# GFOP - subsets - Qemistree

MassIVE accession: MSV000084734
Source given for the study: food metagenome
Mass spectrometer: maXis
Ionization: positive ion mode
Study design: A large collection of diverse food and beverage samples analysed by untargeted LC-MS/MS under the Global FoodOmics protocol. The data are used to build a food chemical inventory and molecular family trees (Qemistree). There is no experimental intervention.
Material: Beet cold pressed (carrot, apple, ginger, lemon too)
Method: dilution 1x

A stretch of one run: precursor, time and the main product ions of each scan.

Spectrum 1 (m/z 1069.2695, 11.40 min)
```text
89.060	36
133.085	70
144.078	35
166.090	50
177.112	40
188.105	38
245.224	68
263.237	121
264.241	43
307.263	999
308.266	218
309.280	58
311.295	36
636.408	61
965.555	109
966.555	56
1066.787	36
1069.266	645
```

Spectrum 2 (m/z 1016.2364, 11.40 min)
```text
133.086	72
149.133	32
177.112	45
245.225	51
263.238	108
307.263	999
308.265	192
309.277	102
877.500	73
1012.236	314
1012.738	373
1013.240	204
1013.735	94
1014.033	114
1014.250	45
1014.373	102
1014.706	149
1016.237	276
```

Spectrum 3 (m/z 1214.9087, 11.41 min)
```text
133.086	80
137.134	26
177.110	30
195.126	23
239.148	41
245.226	77
263.238	158
264.239	34
281.246	37
307.263	999
308.268	202
309.273	44
325.270	28
333.285	25
351.292	32
363.249	26
439.339	23
1214.903	30
```

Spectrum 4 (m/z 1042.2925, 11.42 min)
```text
133.086	105
166.090	54
177.114	67
188.103	37
245.227	91
263.238	182
307.263	999
308.268	241
309.274	55
614.394	90
614.895	58
921.523	220
922.530	97
965.551	37
1038.252	56
1038.755	81
1039.255	51
1040.780	69
```

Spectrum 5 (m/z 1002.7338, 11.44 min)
```text
121.101	31
133.087	101
177.111	37
245.228	60
263.237	125
307.263	999
308.266	234
309.274	78
833.475	92
877.495	48
999.024	80
999.363	154
999.688	161
1000.028	167
1000.366	132
1000.700	93
1001.037	42
1002.724	403
```

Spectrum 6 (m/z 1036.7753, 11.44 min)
```text
133.088	95
166.094	30
177.113	57
245.227	51
263.235	139
307.264	974
308.266	225
309.278	95
351.288	32
921.512	37
922.528	35
1033.236	46
1033.745	745
1034.247	999
1034.381	81
1034.743	674
1035.047	159
1035.250	311
```

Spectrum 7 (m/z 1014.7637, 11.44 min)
```text
89.061	48
133.086	104
177.110	52
239.150	40
245.227	93
263.238	124
264.240	36
283.175	38
307.263	999
308.266	220
309.278	152
310.284	38
351.291	34
877.493	50
1011.734	600
1012.232	734
1012.737	498
1013.237	232
```

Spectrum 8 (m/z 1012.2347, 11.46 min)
```text
133.086	86
177.112	32
245.227	90
263.237	125
264.241	27
307.263	999
308.266	236
309.277	133
351.290	27
592.382	33
592.884	30
877.497	130
878.503	61
921.525	33
1010.031	39
1010.361	28
1010.709	45
1012.237	642
```

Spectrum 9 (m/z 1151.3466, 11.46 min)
```text
111.117	32
133.085	93
195.122	80
239.149	69
245.226	113
263.237	177
264.240	37
281.247	39
283.174	58
307.264	736
308.267	180
309.272	63
327.200	35
919.597	43
963.629	38
1051.683	70
1052.682	43
1151.344	999
```

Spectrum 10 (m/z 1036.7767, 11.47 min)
```text
89.060	40
133.087	68
177.113	43
239.148	34
245.226	56
263.238	107
307.263	965
308.266	190
309.275	74
921.526	45
922.536	31
1033.227	43
1033.745	805
1034.246	999
1034.379	105
1034.745	743
1035.047	214
1035.253	381
```

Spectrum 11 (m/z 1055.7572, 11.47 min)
```text
89.061	32
133.086	80
177.113	66
188.103	31
239.149	30
245.227	81
263.237	134
264.240	30
307.264	999
308.266	226
309.273	68
351.293	27
636.912	31
965.550	80
966.580	27
1052.733	36
1053.262	29
1055.755	306
```

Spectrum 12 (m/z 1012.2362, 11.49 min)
```text
123.118	32
133.086	94
166.090	33
177.110	30
245.227	75
263.239	141
264.242	28
307.263	999
308.266	260
309.277	151
592.382	32
592.884	35
877.494	140
878.505	44
1010.031	36
1010.369	30
1010.714	38
1012.236	698
```

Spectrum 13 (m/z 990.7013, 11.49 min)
```text
89.061	46
133.087	106
135.119	30
188.104	24
239.149	36
245.225	63
263.237	118
264.243	31
283.172	33
283.265	36
307.263	999
308.266	208
309.279	90
310.280	24
750.462	26
772.981	33
833.464	48
990.690	276
```

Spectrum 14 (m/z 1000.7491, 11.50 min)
```text
89.059	38
133.086	129
144.076	36
177.112	46
245.226	85
263.239	147
281.249	30
289.252	29
307.264	999
308.266	225
309.274	104
833.475	92
877.501	44
996.742	50
997.257	117
997.755	63
998.253	59
999.027	88
```

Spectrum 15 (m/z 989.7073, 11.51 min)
```text
89.060	31
109.101	34
133.087	82
166.090	29
239.150	49
245.228	35
263.238	103
283.175	41
283.266	31
307.263	999
308.267	194
309.275	124
833.475	41
834.474	29
985.697	63
986.024	73
986.347	37
989.719	149
```

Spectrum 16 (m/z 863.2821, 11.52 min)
```text
109.102	93
165.089	93
177.116	84
179.145	48
245.228	92
263.239	90
307.264	853
308.265	263
309.277	77
639.497	71
657.372	52
700.433	87
722.445	86
853.559	49
854.054	87
861.556	53
861.643	97
863.280	999
```

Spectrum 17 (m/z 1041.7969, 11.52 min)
```text
133.087	81
144.078	47
177.112	61
245.226	72
263.236	132
307.263	999
308.267	189
309.274	41
614.397	97
614.896	56
921.527	175
922.528	70
1037.750	44
1038.248	100
1038.750	81
1039.255	60
1039.741	36
1041.782	58
```

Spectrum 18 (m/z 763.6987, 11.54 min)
```text
184.074	24
245.227	11
307.262	38
599.496	10
621.469	14
745.687	124
746.697	54
747.692	14
760.272	10
763.697	999
```

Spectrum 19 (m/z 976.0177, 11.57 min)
```text
95.086	38
133.087	127
177.114	67
195.124	35
239.150	31
245.227	45
263.236	104
283.259	44
307.263	999
308.266	253
309.277	40
972.208	46
972.709	68
973.158	33
973.211	59
973.717	33
974.237	33
976.008	267
```

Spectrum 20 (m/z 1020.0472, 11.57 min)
```text
133.087	114
166.090	54
188.103	40
245.229	103
263.237	153
307.263	999
308.265	269
309.275	47
592.383	88
592.885	55
877.500	212
878.507	98
921.521	58
1016.236	166
1016.739	157
1017.247	95
1017.746	49
1020.037	138
```

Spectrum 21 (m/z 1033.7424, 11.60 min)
```text
133.086	84
144.078	40
166.090	39
177.111	39
245.227	79
263.237	153
281.247	33
307.264	999
308.267	222
309.276	56
614.393	61
614.898	44
921.525	149
922.531	62
1029.712	64
1030.053	52
1031.763	34
1033.743	720
```

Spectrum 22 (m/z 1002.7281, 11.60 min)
```text
133.086	81
177.112	57
245.226	112
263.238	132
307.263	999
308.266	221
309.279	102
570.369	47
833.476	95
834.478	80
877.509	46
999.028	37
999.362	139
999.698	170
1000.029	186
1000.363	133
1000.697	107
1002.725	587
```

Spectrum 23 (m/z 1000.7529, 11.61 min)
```text
97.103	32
133.086	74
149.134	35
177.114	35
245.226	66
263.236	119
264.239	33
307.263	999
308.267	182
309.278	73
570.365	42
833.471	102
877.505	33
997.251	105
997.757	66
998.265	49
998.695	43
999.012	55
```

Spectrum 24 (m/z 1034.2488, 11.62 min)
```text
133.087	85
166.092	35
177.111	38
239.147	31
245.225	60
263.236	133
264.239	27
283.175	35
307.263	999
308.267	193
309.275	66
614.395	47
614.898	40
921.525	128
922.532	73
1030.046	31
1032.729	70
1034.249	841
```

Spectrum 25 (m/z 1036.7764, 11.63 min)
```text
89.060	43
133.086	83
177.112	48
195.122	38
245.227	59
263.238	101
307.264	757
308.268	216
309.277	69
921.520	33
1032.725	34
1033.236	77
1033.748	747
1034.250	999
1034.379	99
1034.745	761
1035.043	192
1035.250	338
```

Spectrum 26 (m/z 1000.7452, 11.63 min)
```text
133.086	71
144.079	31
245.227	101
263.238	133
307.263	999
308.267	229
309.277	91
570.369	61
833.480	101
834.483	46
877.504	37
957.119	32
996.750	76
997.256	113
997.753	94
998.259	38
998.689	39
999.022	77
```

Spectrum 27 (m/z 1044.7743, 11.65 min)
```text
133.086	83
144.077	40
166.089	44
177.113	61
245.226	83
263.237	174
307.263	999
308.266	200
309.277	70
614.395	91
614.897	60
625.387	49
921.523	221
922.532	79
1040.781	44
1041.283	69
1041.772	52
1043.047	52
```

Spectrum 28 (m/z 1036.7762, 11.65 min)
```text
89.061	48
133.086	84
177.112	53
245.228	56
263.238	112
307.264	888
308.268	244
309.274	70
625.380	40
765.500	33
921.521	36
1033.234	68
1033.745	862
1034.249	999
1034.374	107
1034.746	702
1035.052	198
1035.251	391
```

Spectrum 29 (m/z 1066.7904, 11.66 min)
```text
133.086	102
144.076	59
177.112	94
245.225	77
263.237	142
307.263	999
308.267	257
309.274	57
965.552	88
1062.790	102
1063.288	287
1063.726	135
1063.791	224
1064.065	212
1064.293	104
1064.396	233
1064.735	179
1065.074	106
```

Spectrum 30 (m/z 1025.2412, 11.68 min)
```text
133.087	31
144.079	23
177.113	30
245.227	48
263.238	97
307.263	545
308.268	121
309.272	27
592.381	59
592.885	54
593.379	24
603.374	38
743.496	21
877.500	155
878.503	60
879.499	20
921.523	34
1025.242	999
```
